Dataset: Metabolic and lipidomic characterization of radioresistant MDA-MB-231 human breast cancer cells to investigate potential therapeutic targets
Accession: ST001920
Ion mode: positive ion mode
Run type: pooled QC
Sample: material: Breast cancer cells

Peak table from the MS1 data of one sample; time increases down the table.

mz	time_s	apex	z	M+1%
804.6	49	2.3e4	1	58
834.5	49	2.3e4	-	-
806.4	49	2.3e4	-	-
579.6	49	2.3e4	-	-
822.7	49	2.2e4	1	64
835.5	49	2.2e4	-	-
830.4	49	2.2e4	-	-
772.3	49	2.1e4	1	79
776.5	49	2.1e4	-	-
744.3	49	2.1e4	-	-
797.7	49	2.0e4	-	-
915.6	49	1.9e4	-	-
776.8	49	1.9e4	-	-
837.7	49	1.9e4	-	-
765.7	49	1.8e4	-	-
943.6	49	1.8e4	-	-
586.3	49	1.7e4	-	-
771.4	49	1.7e4	-	-
856.6	49	1.6e4	-	-
802.6	49	1.6e4	-	-
796.1	49	1.6e4	-	-
828.7	49	1.6e4	1	63
911.5	49	1.5e4	-	-
818.3	49	1.5e4	1	82
803.2	49	2.1e4	-	-
803.5	49	1.9e4	-	-
801.3	49	1.9e4	-	-
804.3	49	1.8e4	1	73
704.1	49	1.5e4	-	-
772.6	49	3.1e4	1	46
1011.6	49	3.1e4	1	75
787.1	49	3.0e4	-	-
1011.4	49	3.0e4	-	-
802.8	49	2.8e4	-	-
800.8	49	1.9e4	-	-
1013.4	49	1.7e4	1	43
1010.6	49	1.6e4	-	-
795.5	49	1.5e4	-	-
748.7	50	3.1e4	-	-
806.6	50	3.0e4	-	-
728.8	50	2.8e4	-	-
718.8	50	2.7e4	-	-
770.7	50	2.5e4	-	-
743.6	50	2.5e4	-	-
743.9	50	2.4e4	-	-
504.8	50	2.3e4	-	-
792.7	50	2.3e4	1	52
615.3	50	2.2e4	-	-
816.7	50	2.0e4	1	54
823.1	50	1.8e4	-	-
523.5	50	1.7e4	-	-
615.6	50	2.4e4	-	-
617.5	50	1.6e4	-	-
613.5	50	1.6e4	-	-
784.4	50	3.0e4	-	-
706.4	50	2.9e4	-	-
758.0	50	2.6e4	-	-
704.2	50	2.1e4	-	-
808.1	50	1.9e4	-	-
616.2	50	1.7e4	-	-
728.2	50	1.6e4	1	46
742.3	50	1.5e4	-	-
585.3	50	1.5e4	-	-
753.7	50	1.5e4	-	-
744.4	50	1.5e4	-	-
706.8	50	3.2e4	-	-
808.8	50	3.1e4	-	-
759.8	50	2.6e4	-	-
756.8	50	2.2e4	-	-
721.7	50	2.1e4	-	-
507.4	50	2.3e4	-	-
630.6	50	1.7e4	-	-
615.0	51	2.5e4	-	-
630.9	51	2.4e4	-	-
604.2	51	1.8e4	1	35
649.4	51	1.8e4	-	-
602.4	51	1.8e4	1	44
645.9	51	1.7e4	-	-
633.2	51	1.7e4	-	-
614.2	51	1.7e4	-	-
632.5	51	1.7e4	-	-
598.1	51	1.6e4	-	-
645.6	51	1.6e4	-	-
613.0	51	1.6e4	-	-
628.8	51	1.5e4	-	-
734.0	51	2.2e4	-	-
617.1	51	2.1e4	1	46
613.2	51	2.0e4	-	-
599.3	51	1.6e4	-	-
812.3	51	3.4e4	-	-
480.7	51	3.2e4	-	-
772.4	51	3.2e4	1	68
798.5	51	3.2e4	-	-
796.5	51	3.2e4	1	47
806.5	51	3.2e4	-	-
799.4	51	2.9e4	1	80
834.6	51	2.9e4	-	-
705.6	51	2.9e4	-	-
794.5	51	2.7e4	-	-
730.7	51	2.7e4	-	-
814.3	51	2.7e4	-	-
752.6	51	2.7e4	-	-
810.0	51	2.7e4	-	-
730.3	51	2.6e4	-	-
759.1	51	2.5e4	-	-
522.6	51	2.4e4	-	-
752.3	51	2.3e4	-	-
750.3	51	2.3e4	-	-
769.1	51	2.2e4	-	-
745.6	51	2.2e4	-	-
837.7	51	2.2e4	-	-
814.9	51	2.1e4	1	55
805.5	51	2.1e4	-	-
522.0	51	2.1e4	-	-
776.4	51	1.9e4	-	-
741.7	51	1.8e4	-	-
818.4	51	1.5e4	-	-
776.6	51	1.5e4	-	-
725.4	52	3.4e4	-	-
836.1	52	3.4e4	1	74
838.3	52	3.4e4	1	45
753.8	52	3.3e4	-	-
504.7	52	3.3e4	-	-
830.6	52	3.1e4	1	63
909.6	52	3.0e4	-	-
522.6	52	3.0e4	-	-
822.6	52	3.0e4	1	71
522.9	52	2.9e4	-	-
846.5	52	2.9e4	1	53
837.5	52	2.8e4	-	-
838.7	52	2.8e4	1	65
824.5	52	2.7e4	1	53
865.3	52	2.7e4	-	-
818.4	52	2.7e4	1	56
802.6	52	2.6e4	1	61
707.8	52	2.6e4	-	-
828.6	52	2.6e4	1	43
585.3	52	2.6e4	-	-
840.6	52	2.6e4	-	-
850.6	52	2.6e4	1	56
840.3	52	2.5e4	1	72
778.5	52	2.5e4	1	52
724.6	52	2.5e4	-	-
797.5	52	2.5e4	-	-
865.7	52	2.5e4	-	-
842.3	52	2.5e4	1	63
856.5	52	2.4e4	-	-
820.6	52	2.3e4	1	65
931.6	52	2.3e4	-	-
723.6	52	2.3e4	1	71
823.5	52	2.2e4	-	-
818.7	52	2.2e4	1	67
828.3	52	2.2e4	1	52
862.4	52	2.2e4	-	-
854.6	52	2.1e4	1	49
579.5	52	2.1e4	-	-
907.5	52	2.1e4	-	-
712.5	52	2.0e4	-	-
523.2	52	2.0e4	-	-
911.5	52	2.0e4	-	-
740.2	52	2.0e4	-	-
911.8	52	1.9e4	-	-
796.0	52	1.9e4	-	-
577.8	52	1.9e4	-	-
888.2	52	1.8e4	-	-
839.2	52	1.8e4	-	-
933.7	52	1.8e4	-	-
817.5	52	1.7e4	-	-
845.3	52	1.7e4	-	-
716.5	52	1.7e4	-	-
523.6	52	1.7e4	-	-
868.6	52	1.7e4	1	70
846.0	52	1.7e4	-	-
991.4	52	1.6e4	-	-
826.8	52	1.6e4	-	-
825.4	52	1.6e4	-	-
844.7	52	1.6e4	-	-
926.5	52	1.6e4	-	-
580.7	52	1.6e4	-	-
1009.4	52	1.5e4	-	-
826.4	52	1.5e4	1	64
919.9	52	1.5e4	-	-
711.6	52	1.5e4	-	-
917.5	52	1.5e4	1	86
1007.5	52	1.5e4	-	-
1012.2	52	2.0e4	1	92
832.2	52	1.8e4	-	-
707.3	52	1.5e4	-	-
756.1	52	1.9e4	-	-
771.3	52	3.5e4	-	-
764.3	52	3.3e4	1	63
745.6	52	3.3e4	-	-
807.2	52	3.1e4	-	-
815.3	52	3.0e4	-	-
797.1	52	2.9e4	1	69
731.6	52	2.9e4	-	-
814.2	52	2.9e4	-	-
799.3	52	2.8e4	-	-
777.6	52	2.8e4	-	-
767.5	52	2.7e4	-	-
817.1	52	2.6e4	-	-
793.2	52	2.6e4	1	60
777.1	52	2.6e4	-	-
816.3	52	2.5e4	-	-
767.1	52	2.5e4	-	-
753.4	52	2.0e4	-	-
833.0	52	2.0e4	-	-
774.2	52	1.9e4	-	-
801.2	52	1.9e4	-	-
805.2	52	1.9e4	-	-
751.5	52	1.9e4	-	-
802.3	52	1.6e4	-	-
586.8	52	1.6e4	-	-
819.0	52	1.6e4	-	-
586.5	52	1.6e4	-	-
1012.4	52	2.5e4	1	61
755.7	52	2.3e4	-	-
505.8	52	1.7e4	-	-
804.0	52	1.6e4	-	-
586.0	52	1.5e4	-	-
721.4	52	2.9e4	-	-
728.5	52	2.9e4	-	-
726.5	52	2.7e4	-	-
743.7	52	2.5e4	-	-
757.9	52	2.4e4	-	-
790.6	52	2.3e4	-	-
741.3	52	2.1e4	-	-
835.4	52	2.0e4	-	-
796.4	52	1.7e4	-	-
814.5	52	1.6e4	-	-
1012.2	53	1.8e4	-	-
790.0	53	1.7e4	-	-
1010.7	53	1.5e4	-	-
631.1	53	2.6e4	-	-
612.9	53	2.5e4	1	53
614.6	53	2.2e4	-	-
600.7	53	2.0e4	-	-
632.7	53	2.0e4	-	-
617.2	53	1.9e4	1	58
632.3	53	1.9e4	-	-
616.6	53	1.8e4	-	-
599.9	53	1.8e4	-	-
600.4	53	1.8e4	-	-
617.0	53	1.7e4	1	64
600.9	53	1.7e4	-	-
629.0	53	1.7e4	-	-
578.7	53	1.7e4	-	-
1088.3	53	1.6e4	1	46
520.9	53	1.6e4	-	-
1030.6	53	1.6e4	-	-
520.5	53	1.6e4	-	-
825.4	53	1.6e4	-	-
598.0	53	1.5e4	-	-
613.3	53	1.5e4	-	-
703.2	53	2.9e4	-	-
720.5	53	2.8e4	-	-
754.9	54	3.3e4	-	-
816.9	54	1.5e4	-	-
756.5	54	3.4e4	-	-
798.5	54	3.2e4	-	-
776.5	54	3.1e4	-	-
728.7	54	3.0e4	-	-
812.7	54	2.9e4	-	-
792.5	54	2.8e4	-	-
752.5	54	2.6e4	-	-
522.7	54	2.5e4	-	-
815.6	54	2.5e4	-	-
813.8	54	2.5e4	-	-
999.2	54	2.3e4	-	-
767.6	54	2.3e4	-	-
780.4	54	2.2e4	1	74
743.6	54	2.2e4	-	-
774.1	54	2.1e4	-	-
797.6	54	2.0e4	-	-
804.7	54	1.9e4	-	-
522.1	54	1.9e4	-	-
836.5	54	1.8e4	-	-
832.5	54	1.7e4	-	-
768.1	54	1.7e4	-	-
717.6	54	1.7e4	-	-
835.5	54	1.7e4	-	-
1055.6	54	1.6e4	-	-
821.7	54	1.6e4	-	-
910.3	54	1.5e4	-	-
523.3	54	1.5e4	-	-
726.2	54	1.5e4	-	-
703.3	54	3.1e4	-	-
838.3	54	2.0e4	-	-
830.7	54	2.0e4	-	-
628.6	54	1.8e4	1	59
630.2	54	1.6e4	-	-
612.4	54	1.6e4	-	-
1098.0	54	1.5e4	-	-
718.0	54	1.5e4	-	-
839.6	54	1.9e4	-	-
795.4	54	1.7e4	-	-
957.3	54	1.5e4	-	-
785.8	54	2.7e4	-	-
721.1	54	2.5e4	-	-
744.3	54	2.2e4	-	-
1011.8	54	2.0e4	1	97
799.1	54	1.5e4	-	-
725.2	54	1.5e4	-	-
794.8	55	2.7e4	-	-
1012.7	55	2.2e4	-	-
807.1	55	1.8e4	-	-
617.8	55	1.6e4	-	-
613.7	55	1.6e4	-	-
1081.8	55	1.5e4	-	-
614.8	55	2.9e4	-	-
615.1	55	2.8e4	-	-
1011.0	55	2.5e4	-	-
647.5	55	2.0e4	-	-
504.9	55	1.9e4	-	-
818.9	55	1.7e4	1	83
592.9	55	1.6e4	-	-
785.4	55	3.5e4	-	-
780.4	55	3.2e4	1	77
813.2	55	3.2e4	-	-
794.2	55	3.2e4	-	-
766.7	55	3.1e4	1	71
836.2	55	3.1e4	1	54
798.6	55	3.0e4	-	-
802.3	55	3.0e4	-	-
797.5	55	3.0e4	-	-
823.4	55	2.8e4	1	79
757.6	55	2.8e4	-	-
795.5	55	2.7e4	-	-
800.6	55	2.7e4	-	-
807.7	55	2.7e4	-	-
773.5	55	2.6e4	-	-
776.8	55	2.6e4	-	-
504.7	55	2.6e4	-	-
834.7	55	2.5e4	1	78
522.5	55	2.3e4	-	-
833.8	55	2.3e4	-	-
793.6	55	2.3e4	-	-
835.6	55	2.3e4	-	-
812.1	55	2.2e4	-	-
810.0	55	2.2e4	-	-
818.6	55	2.2e4	-	-
1057.9	55	2.1e4	-	-
724.6	55	2.1e4	-	-
520.4	55	2.1e4	-	-
819.5	55	2.1e4	-	-
817.5	55	2.0e4	-	-
824.7	55	2.0e4	1	76
521.5	55	2.0e4	-	-
750.7	55	2.0e4	-	-
1056.0	55	2.0e4	1	54
727.5	55	1.9e4	-	-
830.5	55	1.9e4	-	-
844.6	55	1.9e4	-	-
1037.4	55	1.9e4	1	90
1055.2	55	1.9e4	-	-
805.6	55	1.9e4	-	-
820.5	55	1.8e4	-	-
1028.6	55	1.8e4	-	-
505.5	55	1.8e4	-	-
816.1	55	1.8e4	-	-
915.6	55	1.8e4	-	-
831.4	55	1.8e4	-	-
912.4	55	1.8e4	-	-
864.5	55	1.7e4	-	-
1009.6	55	1.7e4	-	-
804.2	55	1.7e4	-	-
826.3	55	1.7e4	1	68
1034.7	55	1.7e4	-	-
1077.0	55	1.7e4	-	-
1025.8	55	1.7e4	-	-
1070.7	55	1.6e4	-	-
1053.8	55	1.6e4	1	85
1064.5	55	1.6e4	-	-
856.5	55	1.5e4	-	-
1041.1	55	1.5e4	-	-
1054.4	55	1.5e4	-	-
933.3	55	1.5e4	-	-
1033.9	55	1.5e4	-	-
1062.7	55	1.5e4	1	74
1041.6	55	1.5e4	1	86
1004.3	55	1.5e4	-	-
904.0	55	1.5e4	-	-
1087.2	55	1.5e4	-	-
1036.4	55	1.5e4	1	81
895.9	55	1.5e4	-	-
854.5	55	1.5e4	-	-
833.1	55	1.5e4	-	-
776.5	55	3.5e4	1	55
812.6	55	3.5e4	-	-
752.6	55	3.4e4	1	49
815.8	55	3.1e4	1	79
836.5	55	2.9e4	1	58
585.3	55	2.8e4	-	-
522.9	55	2.8e4	1	54
799.9	55	2.6e4	-	-
745.6	55	2.5e4	-	-
775.6	55	2.4e4	-	-
805.0	55	2.4e4	-	-
523.2	55	2.2e4	1	54
528.6	55	2.1e4	-	-
